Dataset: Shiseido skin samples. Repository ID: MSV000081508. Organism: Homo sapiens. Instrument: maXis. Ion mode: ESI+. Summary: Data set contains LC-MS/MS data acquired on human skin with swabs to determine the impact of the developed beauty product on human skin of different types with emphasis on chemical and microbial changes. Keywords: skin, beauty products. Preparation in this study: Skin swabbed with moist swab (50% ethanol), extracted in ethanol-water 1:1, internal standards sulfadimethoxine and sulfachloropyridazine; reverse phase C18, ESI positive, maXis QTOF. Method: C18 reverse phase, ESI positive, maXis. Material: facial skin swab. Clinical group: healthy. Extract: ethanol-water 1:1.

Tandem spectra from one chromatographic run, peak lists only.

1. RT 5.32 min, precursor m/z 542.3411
|| m/z || rel. int. ||
|| 542.337 || 100 ||
|| 103.076 || 35 ||
|| 540.362 || 20 ||
|| 117.091 || 17 ||
|| 191.126 || 12 ||
|| 187.112 || 9 ||
|| 249.183 || 8 ||
|| 118.092 || 8 ||
|| 147.104 || 7 ||
|| 165.103 || 7 ||
|| 299.886 || 6 ||
|| 282.160 || 6 ||
|| 507.510 || 6 ||
|| 525.090 || 5 ||
|| 133.083 || 5 ||
|| 363.325 || 5 ||
|| 235.113 || 5 ||
|| 100.083 || 5 ||

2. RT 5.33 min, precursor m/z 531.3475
|| m/z || rel. int. ||
|| 117.094 || 100 ||
|| 103.077 || 92 ||
|| 507.497 || 85 ||
|| 177.112 || 67 ||
|| 508.009 || 63 ||
|| 529.786 || 57 ||
|| 131.070 || 42 ||
|| 205.158 || 41 ||
|| 509.990 || 41 ||
|| 506.796 || 40 ||
|| 99.045 || 40 ||
|| 175.132 || 38 ||
|| 233.119 || 37 ||
|| 357.090 || 37 ||
|| 161.118 || 37 ||
|| 176.123 || 37 ||
|| 361.789 || 37 ||
|| 89.061 || 37 ||

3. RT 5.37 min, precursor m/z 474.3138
|| m/z || rel. int. ||
|| 103.075 || 100 ||
|| 117.091 || 81 ||
|| 434.863 || 56 ||
|| 251.086 || 55 ||
|| 349.895 || 49 ||
|| 388.914 || 47 ||
|| 304.767 || 45 ||
|| 247.148 || 43 ||
|| 439.196 || 43 ||
|| 360.184 || 42 ||
|| 104.082 || 42 ||
|| 189.111 || 42 ||
|| 205.149 || 41 ||
|| 175.133 || 40 ||
|| 137.096 || 40 ||
|| 147.103 || 39 ||
|| 339.232 || 39 ||
|| 222.144 || 38 ||

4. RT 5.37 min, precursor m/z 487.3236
|| m/z || rel. int. ||
|| 117.091 || 100 ||
|| 133.089 || 88 ||
|| 392.172 || 66 ||
|| 89.058 || 58 ||
|| 177.116 || 58 ||
|| 370.884 || 41 ||
|| 378.977 || 40 ||
|| 147.105 || 36 ||
|| 127.077 || 35 ||
|| 131.066 || 34 ||
|| 187.115 || 34 ||
|| 247.090 || 34 ||
|| 485.770 || 34 ||
|| 415.804 || 33 ||
|| 103.076 || 33 ||
|| 304.186 || 32 ||
|| 283.999 || 31 ||
|| 152.117 || 30 ||

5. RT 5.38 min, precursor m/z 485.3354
|| m/z || rel. int. ||
|| 103.075 || 100 ||
|| 133.091 || 37 ||
|| 123.115 || 29 ||
|| 117.093 || 29 ||
|| 381.113 || 24 ||
|| 311.919 || 22 ||
|| 434.444 || 22 ||
|| 134.088 || 21 ||
|| 115.073 || 21 ||
|| 363.316 || 21 ||
|| 406.846 || 21 ||
|| 408.972 || 21 ||
|| 333.177 || 20 ||
|| 193.151 || 20 ||
|| 396.871 || 20 ||
|| 326.227 || 19 ||
|| 428.861 || 19 ||
|| 295.220 || 18 ||

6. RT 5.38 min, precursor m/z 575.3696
|| m/z || rel. int. ||
|| 103.075 || 100 ||
|| 117.092 || 91 ||
|| 477.843 || 90 ||
|| 235.154 || 70 ||
|| 314.701 || 65 ||
|| 131.073 || 62 ||
|| 83.086 || 59 ||
|| 527.756 || 56 ||
|| 550.337 || 53 ||
|| 385.224 || 52 ||
|| 573.353 || 49 ||
|| 411.046 || 48 ||
|| 515.252 || 48 ||
|| 559.386 || 47 ||
|| 104.080 || 47 ||
|| 249.171 || 47 ||
|| 264.842 || 47 ||
|| 289.134 || 45 ||

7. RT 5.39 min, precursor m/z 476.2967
|| m/z || rel. int. ||
|| 476.296 || 100 ||
|| 103.075 || 58 ||
|| 177.110 || 32 ||
|| 473.286 || 28 ||
|| 133.085 || 26 ||
|| 163.012 || 24 ||
|| 131.078 || 23 ||
|| 117.092 || 22 ||
|| 101.095 || 20 ||
|| 377.210 || 20 ||
|| 147.113 || 17 ||
|| 225.133 || 17 ||
|| 165.098 || 17 ||
|| 216.140 || 17 ||
|| 161.116 || 16 ||
|| 107.068 || 16 ||
|| 325.196 || 16 ||
|| 383.388 || 16 ||

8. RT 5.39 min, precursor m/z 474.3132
|| m/z || rel. int. ||
|| 89.061 || 100 ||
|| 103.075 || 95 ||
|| 117.090 || 83 ||
|| 177.112 || 72 ||
|| 181.107 || 45 ||
|| 191.125 || 40 ||
|| 245.166 || 39 ||
|| 133.084 || 39 ||
|| 87.045 || 38 ||
|| 263.106 || 36 ||
|| 349.860 || 36 ||
|| 216.130 || 36 ||
|| 404.119 || 35 ||
|| 240.118 || 34 ||
|| 395.249 || 34 ||
|| 219.169 || 33 ||
|| 107.069 || 33 ||
|| 238.150 || 33 ||

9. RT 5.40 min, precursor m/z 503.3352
|| m/z || rel. int. ||
|| 117.093 || 100 ||
|| 177.111 || 59 ||
|| 503.332 || 39 ||
|| 205.141 || 30 ||
|| 391.224 || 24 ||
|| 216.137 || 23 ||
|| 147.112 || 19 ||
|| 169.082 || 18 ||
|| 173.095 || 18 ||
|| 133.084 || 18 ||
|| 191.133 || 18 ||
|| 221.140 || 17 ||
|| 499.150 || 17 ||
|| 153.104 || 16 ||
|| 166.093 || 16 ||
|| 228.163 || 16 ||
|| 417.276 || 16 ||
|| 250.180 || 15 ||

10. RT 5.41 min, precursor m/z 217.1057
|| m/z || rel. int. ||
|| 217.105 || 100 ||
|| 197.011 || 13 ||
|| 192.990 || 12 ||
|| 215.022 || 11 ||
|| 173.009 || 10 ||
|| 161.007 || 10 ||
|| 186.226 || 2 ||

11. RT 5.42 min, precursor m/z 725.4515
|| m/z || rel. int. ||
|| 725.451 || 100 ||
|| 722.972 || 14 ||
|| 103.077 || 9 ||
|| 723.473 || 9 ||
|| 399.354 || 6 ||
|| 325.237 || 6 ||
|| 467.838 || 6 ||
|| 586.845 || 6 ||
|| 536.588 || 6 ||
|| 158.094 || 6 ||
|| 239.130 || 5 ||
|| 722.442 || 5 ||
|| 217.144 || 5 ||
|| 290.176 || 5 ||
|| 431.799 || 5 ||
|| 486.024 || 5 ||
|| 601.415 || 5 ||
|| 398.962 || 5 ||

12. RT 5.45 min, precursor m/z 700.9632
|| m/z || rel. int. ||
|| 700.955 || 100 ||
|| 133.086 || 83 ||
|| 161.118 || 62 ||
|| 89.060 || 58 ||
|| 254.877 || 48 ||
|| 547.134 || 46 ||
|| 485.831 || 45 ||
|| 103.077 || 44 ||
|| 449.820 || 44 ||
|| 147.103 || 43 ||
|| 195.102 || 43 ||
|| 643.436 || 41 ||
|| 468.835 || 39 ||
|| 99.043 || 35 ||
|| 121.101 || 35 ||
|| 639.377 || 35 ||
|| 255.153 || 34 ||
|| 315.181 || 34 ||

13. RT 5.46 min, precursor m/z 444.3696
|| m/z || rel. int. ||
|| 444.371 || 100 ||
|| 325.276 || 14 ||
|| 103.077 || 13 ||
|| 133.082 || 11 ||
|| 261.099 || 8 ||
|| 89.060 || 7 ||
|| 434.747 || 7 ||
|| 271.921 || 6 ||
|| 224.143 || 6 ||
|| 261.823 || 6 ||
|| 374.812 || 6 ||
|| 251.065 || 5 ||
|| 182.089 || 5 ||
|| 209.135 || 5 ||
|| 119.089 || 5 ||
|| 173.114 || 5 ||
|| 192.134 || 5 ||
|| 442.840 || 5 ||

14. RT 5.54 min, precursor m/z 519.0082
|| m/z || rel. int. ||
|| 507.504 || 100 ||
|| 519.014 || 88 ||
|| 498.492 || 70 ||
|| 147.099 || 63 ||
|| 179.038 || 58 ||
|| 177.114 || 53 ||
|| 326.153 || 50 ||
|| 211.111 || 49 ||
|| 508.492 || 47 ||
|| 89.060 || 44 ||
|| 365.207 || 42 ||
|| 151.033 || 41 ||
|| 395.990 || 41 ||
|| 510.010 || 41 ||
|| 102.076 || 38 ||
|| 473.275 || 38 ||
|| 252.163 || 38 ||
|| 249.173 || 37 ||

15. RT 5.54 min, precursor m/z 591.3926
|| m/z || rel. int. ||
|| 103.075 || 100 ||
|| 117.090 || 96 ||
|| 591.390 || 81 ||
|| 147.101 || 70 ||
|| 177.114 || 61 ||
|| 133.088 || 60 ||
|| 512.452 || 37 ||
|| 131.107 || 35 ||
|| 305.691 || 33 ||
|| 161.117 || 33 ||
|| 175.112 || 33 ||
|| 232.132 || 32 ||
|| 427.197 || 32 ||
|| 588.757 || 32 ||
|| 589.664 || 31 ||
|| 589.340 || 30 ||
|| 205.112 || 30 ||
|| 441.662 || 30 ||

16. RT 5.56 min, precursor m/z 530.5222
|| m/z || rel. int. ||
|| 528.327 || 100 ||
|| 527.835 || 72 ||
|| 527.321 || 70 ||
|| 507.507 || 69 ||
|| 297.187 || 52 ||
|| 133.087 || 44 ||
|| 177.114 || 41 ||
|| 235.153 || 34 ||
|| 264.174 || 32 ||
|| 293.830 || 30 ||
|| 147.094 || 29 ||
|| 373.812 || 29 ||
|| 285.858 || 28 ||
|| 352.257 || 28 ||
|| 490.293 || 28 ||
|| 502.369 || 26 ||
|| 437.845 || 26 ||
|| 498.489 || 26 ||

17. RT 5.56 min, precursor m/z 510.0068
|| m/z || rel. int. ||
|| 507.501 || 100 ||
|| 498.488 || 55 ||
|| 89.059 || 41 ||
|| 133.088 || 36 ||
|| 117.092 || 32 ||
|| 247.939 || 31 ||
|| 508.011 || 29 ||
|| 499.051 || 27 ||
|| 161.120 || 25 ||
|| 394.343 || 25 ||
|| 500.501 || 21 ||
|| 440.820 || 21 ||
|| 462.967 || 21 ||
|| 195.097 || 20 ||
|| 191.129 || 20 ||
|| 461.274 || 20 ||
|| 243.951 || 20 ||
|| 425.512 || 20 ||

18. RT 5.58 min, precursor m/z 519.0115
|| m/z || rel. int. ||
|| 507.494 || 100 ||
|| 498.496 || 81 ||
|| 187.988 || 44 ||
|| 490.807 || 44 ||
|| 117.091 || 41 ||
|| 516.616 || 38 ||
|| 87.085 || 35 ||
|| 493.468 || 34 ||
|| 374.929 || 32 ||
|| 427.056 || 32 ||
|| 433.231 || 31 ||
|| 133.089 || 30 ||
|| 453.315 || 29 ||
|| 409.141 || 29 ||
|| 89.062 || 29 ||
|| 177.118 || 28 ||
|| 498.560 || 28 ||
|| 221.016 || 27 ||

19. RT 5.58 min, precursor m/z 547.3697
|| m/z || rel. int. ||
|| 117.090 || 100 ||
|| 545.344 || 71 ||
|| 147.103 || 42 ||
|| 205.140 || 42 ||
|| 118.098 || 40 ||
|| 103.073 || 40 ||
|| 96.088 || 34 ||
|| 351.196 || 34 ||
|| 352.333 || 34 ||
|| 213.103 || 32 ||
|| 448.718 || 31 ||
|| 335.123 || 30 ||
|| 250.164 || 30 ||
|| 455.265 || 30 ||
|| 251.150 || 30 ||
|| 526.099 || 29 ||
|| 189.133 || 29 ||
|| 228.848 || 29 ||

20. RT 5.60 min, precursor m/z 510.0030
|| m/z || rel. int. ||
|| 507.498 || 100 ||
|| 133.087 || 82 ||
|| 178.118 || 64 ||
|| 117.094 || 55 ||
|| 371.855 || 43 ||
|| 202.120 || 40 ||
|| 103.075 || 38 ||
|| 421.996 || 38 ||
|| 107.075 || 38 ||
|| 434.850 || 38 ||
|| 493.290 || 38 ||
|| 395.241 || 37 ||
|| 337.234 || 37 ||
|| 393.215 || 37 ||
|| 506.996 || 37 ||
|| 311.218 || 36 ||
|| 344.873 || 36 ||
|| 460.271 || 35 ||

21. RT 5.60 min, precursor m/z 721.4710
|| m/z || rel. int. ||
|| 161.119 || 100 ||
|| 147.101 || 62 ||
|| 103.076 || 56 ||
|| 89.059 || 51 ||
|| 191.128 || 50 ||
|| 205.144 || 44 ||
|| 117.094 || 38 ||
|| 646.869 || 37 ||
|| 158.092 || 35 ||
|| 241.157 || 34 ||
|| 635.362 || 34 ||
|| 677.474 || 33 ||
|| 684.414 || 33 ||
|| 579.366 || 32 ||
|| 468.428 || 30 ||
|| 719.470 || 29 ||
|| 501.319 || 28 ||
|| 488.313 || 27 ||

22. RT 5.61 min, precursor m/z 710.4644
|| m/z || rel. int. ||
|| 117.091 || 100 ||
|| 708.468 || 92 ||
|| 103.077 || 66 ||
|| 177.105 || 49 ||
|| 707.948 || 42 ||
|| 179.135 || 38 ||
|| 221.138 || 37 ||
|| 534.806 || 36 ||
|| 707.419 || 35 ||
|| 377.231 || 34 ||
|| 708.956 || 34 ||
|| 191.128 || 33 ||
|| 585.149 || 31 ||
|| 147.100 || 30 ||
|| 594.737 || 29 ||
|| 576.749 || 27 ||
|| 133.085 || 27 ||
|| 201.146 || 26 ||

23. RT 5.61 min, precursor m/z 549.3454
|| m/z || rel. int. ||
|| 549.338 || 100 ||
|| 168.103 || 33 ||
|| 502.901 || 26 ||
|| 89.056 || 24 ||
|| 535.249 || 23 ||
|| 324.351 || 22 ||
|| 412.214 || 22 ||
|| 546.813 || 22 ||
|| 429.110 || 22 ||
|| 480.132 || 22 ||
|| 533.336 || 22 ||
|| 328.039 || 21 ||
|| 546.850 || 21 ||
|| 518.476 || 20 ||
|| 241.139 || 20 ||
|| 528.008 || 19 ||
|| 147.097 || 19 ||
|| 517.664 || 19 ||

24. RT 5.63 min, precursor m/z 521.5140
|| m/z || rel. int. ||
|| 507.500 || 100 ||
|| 117.095 || 81 ||
|| 507.995 || 68 ||
|| 238.953 || 46 ||
|| 300.900 || 41 ||
|| 103.082 || 40 ||
|| 254.963 || 39 ||
|| 252.180 || 39 ||
|| 249.173 || 39 ||
|| 133.084 || 38 ||
|| 182.087 || 37 ||
|| 498.494 || 37 ||
|| 466.341 || 36 ||
|| 180.068 || 36 ||
|| 340.350 || 36 ||
|| 502.790 || 36 ||
|| 470.533 || 35 ||
|| 199.158 || 34 ||

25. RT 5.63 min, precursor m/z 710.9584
|| m/z || rel. int. ||
|| 707.966 || 100 ||
|| 708.978 || 80 ||
|| 708.412 || 64 ||
|| 708.476 || 58 ||
|| 177.132 || 51 ||
|| 577.341 || 49 ||
|| 282.172 || 47 ||
|| 524.825 || 46 ||
|| 227.127 || 46 ||
|| 127.075 || 43 ||
|| 103.079 || 42 ||
|| 590.999 || 41 ||
|| 173.156 || 40 ||
|| 422.219 || 39 ||
|| 680.249 || 39 ||
|| 325.139 || 38 ||
|| 492.546 || 38 ||
|| 437.172 || 36 ||

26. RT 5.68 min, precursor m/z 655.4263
|| m/z || rel. int. ||
|| 117.092 || 100 ||
|| 175.100 || 70 ||
|| 103.073 || 65 ||
|| 311.197 || 49 ||
|| 173.020 || 40 ||
|| 161.153 || 38 ||
|| 253.150 || 38 ||
|| 471.765 || 37 ||
|| 362.161 || 37 ||
|| 133.088 || 36 ||
|| 147.108 || 34 ||
|| 653.080 || 34 ||
|| 517.210 || 33 ||
|| 653.352 || 32 ||
|| 242.997 || 31 ||
|| 499.805 || 31 ||
|| 577.369 || 31 ||
|| 427.293 || 29 ||

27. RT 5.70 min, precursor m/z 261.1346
|| m/z || rel. int. ||
|| 261.133 || 100 ||
|| 155.085 || 12 ||
|| 259.117 || 7 ||

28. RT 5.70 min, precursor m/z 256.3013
|| m/z || rel. int. ||
|| 256.302 || 100 ||
|| 133.065 || 27 ||
|| 220.903 || 15 ||
|| 126.089 || 12 ||
|| 195.220 || 11 ||
|| 97.067 || 10 ||
|| 89.059 || 9 ||
|| 164.986 || 8 ||
|| 221.065 || 8 ||
|| 240.172 || 8 ||
|| 184.912 || 7 ||
|| 202.190 || 6 ||
|| 135.081 || 4 ||

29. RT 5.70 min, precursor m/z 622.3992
|| m/z || rel. int. ||
|| 620.415 || 100 ||
|| 103.075 || 83 ||
|| 619.386 || 78 ||
|| 311.200 || 70 ||
|| 117.092 || 65 ||
|| 619.918 || 59 ||
|| 133.086 || 52 ||
|| 466.834 || 50 ||
|| 428.835 || 46 ||
|| 177.110 || 45 ||
|| 241.165 || 44 ||
|| 345.828 || 43 ||
|| 356.809 || 42 ||
|| 569.331 || 42 ||
|| 449.850 || 41 ||
|| 359.250 || 41 ||
|| 620.375 || 41 ||
|| 251.122 || 41 ||

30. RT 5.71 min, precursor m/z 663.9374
|| m/z || rel. int. ||
|| 133.089 || 100 ||
|| 593.389 || 70 ||
|| 103.076 || 66 ||
|| 508.209 || 66 ||
|| 366.169 || 62 ||
|| 144.112 || 62 ||
|| 405.760 || 62 ||
|| 662.071 || 59 ||
|| 644.757 || 59 ||
|| 508.825 || 56 ||
|| 661.967 || 56 ||
|| 531.191 || 55 ||
|| 624.761 || 54 ||
|| 617.327 || 53 ||
|| 443.300 || 52 ||
|| 661.732 || 52 ||
|| 663.947 || 51 ||
|| 470.720 || 50 ||

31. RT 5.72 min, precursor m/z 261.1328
|| m/z || rel. int. ||
|| 261.131 || 100 ||
|| 251.009 || 7 ||
|| 213.924 || 7 ||
|| 220.973 || 5 ||
|| 243.140 || 4 ||
|| 132.000 || 2 ||

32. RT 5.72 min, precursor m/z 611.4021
|| m/z || rel. int. ||
|| 103.075 || 100 ||
|| 117.090 || 70 ||
|| 177.111 || 62 ||
|| 131.106 || 59 ||
|| 161.117 || 48 ||
|| 377.147 || 46 ||
|| 283.186 || 45 ||
|| 569.034 || 41 ||
|| 275.184 || 40 ||
|| 550.720 || 38 ||
|| 330.852 || 36 ||
|| 436.466 || 36 ||
|| 375.878 || 35 ||
|| 331.844 || 34 ||
|| 609.054 || 34 ||
|| 398.384 || 33 ||
|| 293.895 || 33 ||
|| 316.839 || 31 ||

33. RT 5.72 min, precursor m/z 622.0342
|| m/z || rel. int. ||
|| 622.026 || 100 ||
|| 620.396 || 63 ||
|| 133.085 || 55 ||
|| 117.092 || 52 ||
|| 103.074 || 50 ||
|| 563.440 || 39 ||
|| 619.916 || 37 ||
|| 559.569 || 34 ||
|| 446.181 || 33 ||
|| 410.222 || 33 ||
|| 484.281 || 30 ||
|| 558.044 || 30 ||
|| 119.095 || 29 ||
|| 147.101 || 29 ||
|| 213.143 || 29 ||
|| 489.309 || 28 ||
|| 607.382 || 28 ||
|| 131.107 || 28 ||

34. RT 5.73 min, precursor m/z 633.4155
|| m/z || rel. int. ||
|| 117.093 || 100 ||
|| 183.098 || 54 ||
|| 335.824 || 51 ||
|| 133.086 || 48 ||
|| 147.116 || 48 ||
|| 542.283 || 46 ||
|| 292.128 || 44 ||
|| 543.803 || 42 ||
|| 273.212 || 42 ||
|| 390.824 || 41 ||
|| 318.851 || 40 ||
|| 129.094 || 39 ||
|| 191.133 || 39 ||
|| 209.136 || 38 ||
|| 372.151 || 36 ||
|| 223.131 || 35 ||
|| 630.776 || 35 ||
|| 168.099 || 35 ||

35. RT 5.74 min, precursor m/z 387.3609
|| m/z || rel. int. ||
|| 296.294 || 100 ||
|| 387.356 || 58 ||
|| 297.297 || 21 ||
|| 302.372 || 6 ||
|| 308.187 || 5 ||
|| 359.251 || 5 ||
|| 349.920 || 5 ||
|| 349.168 || 5 ||
|| 367.193 || 4 ||
|| 242.902 || 4 ||
|| 263.877 || 4 ||
|| 334.847 || 4 ||
|| 372.147 || 4 ||
|| 173.099 || 4 ||
|| 263.074 || 4 ||
|| 132.074 || 4 ||
|| 308.919 || 3 ||
|| 361.862 || 3 ||

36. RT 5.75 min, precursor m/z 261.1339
|| m/z || rel. int. ||
|| 261.132 || 100 ||
|| 185.051 || 11 ||
|| 250.933 || 10 ||
|| 259.110 || 9 ||
|| 248.937 || 8 ||
|| 236.910 || 7 ||

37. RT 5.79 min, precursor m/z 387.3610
|| m/z || rel. int. ||
|| 296.293 || 100 ||
|| 387.361 || 53 ||
|| 385.389 || 20 ||
|| 97.101 || 15 ||
|| 350.868 || 15 ||
|| 378.020 || 14 ||
|| 297.306 || 14 ||
|| 332.864 || 14 ||
|| 323.197 || 13 ||
|| 312.186 || 13 ||
|| 336.878 || 13 ||
|| 368.705 || 13 ||
|| 353.163 || 13 ||
|| 369.176 || 12 ||
|| 265.252 || 12 ||
|| 263.179 || 12 ||
|| 294.966 || 12 ||
|| 310.874 || 11 ||

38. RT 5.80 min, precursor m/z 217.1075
|| m/z || rel. int. ||
|| 217.106 || 100 ||
|| 207.138 || 14 ||
|| 160.087 || 13 ||
|| 183.175 || 9 ||
|| 174.972 || 8 ||
|| 146.008 || 7 ||
|| 176.978 || 4 ||
|| 208.069 || 3 ||
|| 175.083 || 3 ||

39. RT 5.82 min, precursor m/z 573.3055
|| m/z || rel. int. ||
|| 313.277 || 100 ||
|| 314.277 || 53 ||
|| 259.908 || 26 ||
|| 189.112 || 24 ||
|| 440.841 || 24 ||
|| 131.109 || 21 ||
|| 571.357 || 21 ||
|| 195.106 || 20 ||
|| 426.837 || 20 ||
|| 237.195 || 20 ||
|| 261.039 || 19 ||
|| 189.046 || 19 ||
|| 314.146 || 19 ||
|| 557.121 || 19 ||
|| 390.209 || 18 ||
|| 550.629 || 18 ||
|| 296.295 || 17 ||
|| 475.770 || 17 ||

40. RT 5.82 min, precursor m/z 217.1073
|| m/z || rel. int. ||
|| 151.055 || 100 ||
|| 109.099 || 95 ||
|| 106.041 || 88 ||
|| 131.003 || 16 ||

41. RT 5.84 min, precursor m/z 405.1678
|| m/z || rel. int. ||
|| 405.164 || 100 ||
|| 277.013 || 28 ||
|| 351.136 || 22 ||
|| 153.118 || 18 ||
|| 332.901 || 17 ||
|| 344.194 || 17 ||
|| 403.283 || 17 ||
|| 259.003 || 16 ||
|| 370.877 || 16 ||
|| 386.887 || 16 ||
|| 212.924 || 15 ||
|| 267.095 || 15 ||
|| 186.094 || 15 ||
|| 393.867 || 15 ||
|| 369.234 || 14 ||
|| 295.014 || 14 ||
|| 385.919 || 14 ||
|| 370.155 || 14 ||

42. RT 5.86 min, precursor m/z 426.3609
|| m/z || rel. int. ||
|| 426.358 || 100 ||
|| 307.263 || 46 ||
|| 406.171 || 9 ||
|| 308.268 || 8 ||
|| 407.155 || 4 ||
|| 305.863 || 4 ||
|| 325.051 || 4 ||
|| 327.165 || 3 ||
|| 99.082 || 3 ||
|| 189.109 || 3 ||
|| 424.171 || 3 ||
|| 340.822 || 3 ||
|| 388.858 || 3 ||
|| 388.173 || 3 ||
|| 266.847 || 3 ||
|| 387.159 || 3 ||
|| 367.146 || 3 ||
|| 392.141 || 3 ||

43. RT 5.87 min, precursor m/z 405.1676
|| m/z || rel. int. ||
|| 405.162 || 100 ||
|| 387.151 || 29 ||
|| 273.846 || 24 ||
|| 314.846 || 21 ||
|| 382.846 || 21 ||
|| 386.160 || 20 ||
|| 392.715 || 20 ||
|| 282.287 || 19 ||
|| 304.828 || 19 ||
|| 288.178 || 18 ||
|| 229.101 || 16 ||
|| 369.871 || 16 ||
|| 364.008 || 14 ||
|| 398.785 || 14 ||
|| 243.171 || 14 ||
|| 305.199 || 14 ||
|| 297.299 || 13 ||
|| 403.368 || 12 ||

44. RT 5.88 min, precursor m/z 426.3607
|| m/z || rel. int. ||
|| 426.357 || 100 ||
|| 307.262 || 64 ||
|| 423.168 || 10 ||
|| 308.271 || 8 ||
|| 312.878 || 7 ||
|| 414.491 || 6 ||
|| 259.168 || 6 ||
|| 308.367 || 6 ||
|| 359.161 || 5 ||
|| 163.144 || 5 ||
|| 265.096 || 5 ||
|| 303.168 || 5 ||
|| 407.284 || 4 ||
|| 193.120 || 4 ||
|| 323.387 || 4 ||
|| 407.835 || 4 ||
|| 109.099 || 4 ||
|| 351.145 || 4 ||

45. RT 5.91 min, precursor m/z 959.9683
|| m/z || rel. int. ||
|| 959.969 || 100 ||
|| 957.626 || 56 ||
|| 532.372 || 19 ||
|| 932.535 || 17 ||
|| 534.948 || 16 ||
|| 239.099 || 15 ||
|| 783.180 || 15 ||
|| 832.442 || 15 ||
|| 889.611 || 15 ||
|| 218.116 || 14 ||
|| 937.971 || 14 ||
|| 852.760 || 14 ||
|| 309.281 || 13 ||
|| 555.378 || 13 ||
|| 718.379 || 13 ||
|| 685.439 || 12 ||
|| 821.949 || 12 ||
|| 337.163 || 12 ||

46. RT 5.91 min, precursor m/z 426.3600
|| m/z || rel. int. ||
|| 426.361 || 100 ||
|| 307.263 || 63 ||
|| 230.131 || 32 ||
|| 363.798 || 31 ||
|| 413.359 || 30 ||
|| 320.879 || 28 ||
|| 308.264 || 27 ||
|| 312.870 || 26 ||
|| 424.256 || 24 ||
|| 424.177 || 24 ||
|| 202.090 || 22 ||
|| 200.129 || 22 ||
|| 109.103 || 21 ||
|| 359.266 || 21 ||
|| 278.997 || 21 ||
|| 283.169 || 21 ||
|| 332.391 || 21 ||
|| 415.855 || 20 ||

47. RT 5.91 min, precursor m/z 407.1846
|| m/z || rel. int. ||
|| 407.180 || 100 ||
|| 349.083 || 33 ||
|| 233.899 || 29 ||
|| 117.091 || 29 ||
|| 392.929 || 28 ||
|| 319.181 || 27 ||
|| 388.896 || 25 ||
|| 404.908 || 25 ||
|| 334.860 || 24 ||
|| 324.749 || 23 ||
|| 240.991 || 22 ||
|| 351.135 || 22 ||
|| 298.838 || 21 ||
|| 389.154 || 21 ||
|| 405.155 || 21 ||
|| 405.370 || 21 ||
|| 260.912 || 20 ||
|| 314.805 || 20 ||

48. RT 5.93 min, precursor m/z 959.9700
|| m/z || rel. int. ||
|| 959.959 || 100 ||
|| 957.647 || 28 ||
|| 700.132 || 21 ||
|| 564.687 || 17 ||
|| 211.079 || 17 ||
|| 583.279 || 17 ||
|| 957.984 || 17 ||
|| 824.629 || 16 ||
|| 925.107 || 16 ||
|| 925.237 || 15 ||
|| 863.830 || 15 ||
|| 950.183 || 15 ||
|| 736.995 || 15 ||
|| 317.194 || 15 ||
|| 840.747 || 14 ||
|| 594.336 || 14 ||
|| 859.614 || 13 ||
|| 877.209 || 13 ||

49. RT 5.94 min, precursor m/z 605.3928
|| m/z || rel. int. ||
|| 605.385 || 100 ||
|| 147.101 || 16 ||
|| 227.201 || 15 ||
|| 117.097 || 12 ||
|| 301.215 || 11 ||
|| 133.087 || 10 ||
|| 350.126 || 10 ||
|| 187.135 || 9 ||
|| 480.258 || 9 ||
|| 545.363 || 9 ||
|| 82.071 || 9 ||
|| 603.399 || 9 ||
|| 602.977 || 9 ||
|| 221.110 || 8 ||
|| 290.144 || 8 ||
|| 369.221 || 8 ||
|| 536.635 || 8 ||
|| 385.236 || 8 ||

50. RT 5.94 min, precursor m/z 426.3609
|| m/z || rel. int. ||
|| 426.360 || 100 ||
|| 423.183 || 50 ||
|| 367.305 || 45 ||
|| 407.158 || 39 ||
|| 307.263 || 39 ||
|| 418.007 || 37 ||
|| 322.842 || 36 ||
|| 366.302 || 35 ||
|| 341.895 || 34 ||
|| 261.096 || 33 ||
|| 224.885 || 29 ||
|| 299.907 || 29 ||
|| 360.865 || 29 ||
|| 295.015 || 26 ||
|| 104.105 || 26 ||
|| 383.817 || 26 ||
|| 373.764 || 25 ||
|| 202.102 || 25 ||

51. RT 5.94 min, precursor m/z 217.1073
|| m/z || rel. int. ||
|| 166.946 || 100 ||
|| 162.046 || 93 ||
|| 200.005 || 90 ||

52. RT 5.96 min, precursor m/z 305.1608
|| m/z || rel. int. ||
|| 305.160 || 100 ||
|| 252.905 || 6 ||

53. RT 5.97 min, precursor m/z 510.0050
|| m/z || rel. int. ||
|| 498.500 || 100 ||
|| 500.719 || 69 ||
|| 507.507 || 52 ||
|| 471.849 || 50 ||
|| 145.122 || 50 ||
|| 507.345 || 46 ||
|| 498.988 || 45 ||
|| 435.254 || 44 ||
|| 227.207 || 42 ||
|| 220.158 || 41 ||
|| 127.077 || 39 ||
|| 393.472 || 39 ||
|| 440.218 || 38 ||
|| 507.842 || 37 ||
|| 235.171 || 36 ||
|| 302.190 || 36 ||
|| 366.258 || 36 ||
|| 497.119 || 35 ||

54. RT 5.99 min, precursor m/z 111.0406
|| m/z || rel. int. ||
|| 90.526 || 100 ||
|| 99.529 || 73 ||
|| 98.511 || 23 ||
|| 99.633 || 11 ||
|| 88.094 || 5 ||
|| 97.377 || 3 ||

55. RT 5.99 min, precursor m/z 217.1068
|| m/z || rel. int. ||
|| 217.104 || 100 ||
|| 148.989 || 12 ||
|| 131.049 || 9 ||
|| 213.926 || 2 ||

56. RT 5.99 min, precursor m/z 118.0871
|| m/z || rel. int. ||
|| 118.088 || 100 ||
|| 118.035 || 48 ||
|| 118.276 || 3 ||

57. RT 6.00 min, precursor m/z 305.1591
|| m/z || rel. int. ||
|| 305.159 || 100 ||
|| 107.070 || 15 ||
|| 151.139 || 13 ||
|| 229.113 || 13 ||
|| 239.053 || 13 ||
|| 155.023 || 8 ||
|| 247.075 || 8 ||
|| 129.067 || 7 ||

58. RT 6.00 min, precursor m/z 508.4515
|| m/z || rel. int. ||
|| 508.445 || 100 ||
|| 295.312 || 46 ||
|| 133.084 || 13 ||
|| 196.133 || 11 ||
|| 372.373 || 6 ||
|| 309.286 || 6 ||
|| 214.144 || 6 ||
|| 395.173 || 5 ||
|| 303.155 || 5 ||
|| 219.171 || 5 ||
|| 506.469 || 5 ||
|| 175.092 || 5 ||
|| 498.493 || 5 ||
|| 485.216 || 4 ||
|| 461.266 || 4 ||
|| 498.539 || 4 ||
|| 283.180 || 4 ||
|| 355.364 || 4 ||

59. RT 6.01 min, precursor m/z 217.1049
|| m/z || rel. int. ||
|| 217.108 || 100 ||
|| 162.045 || 12 ||
|| 159.053 || 10 ||
|| 188.973 || 9 ||
|| 135.112 || 4 ||

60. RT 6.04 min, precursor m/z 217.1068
|| m/z || rel. int. ||
|| 217.106 || 100 ||
|| 207.051 || 16 ||
|| 201.081 || 15 ||
|| 200.929 || 15 ||
|| 151.146 || 13 ||
|| 199.169 || 12 ||
|| 198.960 || 7 ||
|| 105.032 || 5 ||
|| 119.965 || 3 ||

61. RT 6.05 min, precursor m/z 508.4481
|| m/z || rel. int. ||
|| 508.448 || 100 ||
|| 295.312 || 55 ||
|| 498.495 || 30 ||
|| 214.142 || 17 ||
|| 437.813 || 15 ||
|| 261.096 || 14 ||
|| 506.324 || 12 ||
|| 421.242 || 12 ||
|| 506.461 || 11 ||
|| 418.848 || 11 ||
|| 392.349 || 10 ||
|| 251.083 || 10 ||
|| 436.228 || 10 ||
|| 107.055 || 10 ||
|| 386.273 || 10 ||
|| 390.226 || 9 ||
|| 233.072 || 9 ||
|| 253.155 || 9 ||

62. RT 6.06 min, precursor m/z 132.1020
|| m/z || rel. int. ||
|| 86.097 || 100 ||
|| 114.956 || 65 ||
|| 113.964 || 64 ||

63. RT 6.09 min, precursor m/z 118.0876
|| m/z || rel. int. ||
|| 118.085 || 100 ||
|| 90.524 || 13 ||

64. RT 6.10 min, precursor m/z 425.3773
|| m/z || rel. int. ||
|| 322.311 || 100 ||
|| 323.313 || 27 ||
|| 425.374 || 17 ||
|| 324.318 || 8 ||
|| 315.982 || 6 ||
|| 144.062 || 5 ||
|| 380.174 || 5 ||
|| 322.266 || 5 ||
|| 293.862 || 4 ||
|| 340.033 || 4 ||
|| 352.142 || 4 ||
|| 274.849 || 4 ||
|| 387.835 || 4 ||
|| 381.185 || 3 ||
|| 233.249 || 3 ||
|| 362.710 || 3 ||
|| 369.857 || 3 ||
|| 261.117 || 3 ||

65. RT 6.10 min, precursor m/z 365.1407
|| m/z || rel. int. ||
|| 365.143 || 100 ||
|| 131.084 || 14 ||
|| 185.135 || 12 ||
|| 285.059 || 11 ||
|| 273.957 || 11 ||
|| 361.255 || 10 ||
|| 145.044 || 10 ||
|| 335.196 || 9 ||
|| 199.149 || 8 ||
|| 264.093 || 8 ||
|| 343.195 || 8 ||
|| 306.133 || 7 ||
|| 257.041 || 6 ||
|| 320.273 || 6 ||
|| 179.140 || 5 ||

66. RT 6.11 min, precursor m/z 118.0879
|| m/z || rel. int. ||
|| 118.088 || 100 ||
|| 82.017 || 15 ||
|| 100.997 || 13 ||

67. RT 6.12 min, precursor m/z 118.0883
|| m/z || rel. int. ||
|| 118.088 || 100 ||
|| 107.496 || 28 ||

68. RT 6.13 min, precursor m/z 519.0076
|| m/z || rel. int. ||
|| 227.198 || 100 ||
|| 517.296 || 44 ||
|| 517.323 || 38 ||
|| 507.496 || 38 ||
|| 516.404 || 37 ||
|| 516.310 || 36 ||
|| 410.878 || 36 ||
|| 302.361 || 32 ||
|| 484.151 || 31 ||
|| 499.991 || 31 ||
|| 355.872 || 29 ||
|| 180.111 || 29 ||
|| 376.986 || 27 ||
|| 304.168 || 24 ||
|| 498.496 || 23 ||
|| 519.004 || 23 ||
|| 312.961 || 23 ||
|| 177.116 || 22 ||

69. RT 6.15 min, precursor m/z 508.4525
|| m/z || rel. int. ||
|| 508.445 || 100 ||
|| 227.180 || 31 ||
|| 498.507 || 10 ||
|| 177.111 || 10 ||
|| 282.279 || 9 ||
|| 426.487 || 9 ||
|| 313.186 || 7 ||
|| 228.175 || 6 ||
|| 423.018 || 6 ||
|| 213.158 || 5 ||
|| 228.204 || 5 ||
|| 376.258 || 5 ||
|| 274.123 || 5 ||
|| 167.943 || 5 ||
|| 133.088 || 5 ||
|| 93.068 || 5 ||
|| 162.015 || 5 ||
|| 477.954 || 4 ||

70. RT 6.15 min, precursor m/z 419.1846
|| m/z || rel. int. ||
|| 419.186 || 100 ||
|| 365.143 || 49 ||
|| 341.270 || 40 ||
|| 355.191 || 38 ||
|| 391.362 || 38 ||
|| 398.047 || 38 ||
|| 227.078 || 37 ||
|| 373.852 || 34 ||
|| 145.105 || 34 ||
|| 267.139 || 34 ||
|| 99.989 || 30 ||
|| 291.895 || 30 ||
|| 318.097 || 28 ||
|| 386.999 || 28 ||
|| 205.991 || 26 ||
|| 177.127 || 25 ||
|| 203.147 || 25 ||
|| 260.913 || 25 ||

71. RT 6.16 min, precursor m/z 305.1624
|| m/z || rel. int. ||
|| 260.082 || 100 ||
|| 294.915 || 100 ||
|| 233.106 || 75 ||
|| 288.141 || 66 ||
|| 243.862 || 49 ||
|| 303.128 || 42 ||
|| 303.341 || 11 ||

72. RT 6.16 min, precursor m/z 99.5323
|| m/z || rel. int. ||
|| 88.028 || 100 ||
|| 97.026 || 96 ||
|| 82.016 || 68 ||

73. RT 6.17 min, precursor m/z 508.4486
|| m/z || rel. int. ||
|| 508.446 || 100 ||
|| 227.175 || 38 ||
|| 282.282 || 11 ||
|| 283.280 || 8 ||
|| 498.490 || 7 ||
|| 473.365 || 6 ||
|| 498.819 || 6 ||
|| 196.010 || 6 ||
|| 233.075 || 6 ||
|| 314.383 || 5 ||
|| 490.950 || 5 ||
|| 251.120 || 5 ||
|| 117.091 || 5 ||
|| 403.216 || 5 ||
|| 371.162 || 5 ||
|| 354.779 || 5 ||
|| 368.176 || 5 ||
|| 369.880 || 4 ||

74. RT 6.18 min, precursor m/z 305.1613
|| m/z || rel. int. ||
|| 287.154 || 100 ||
|| 197.197 || 51 ||
|| 265.866 || 43 ||
|| 280.309 || 19 ||
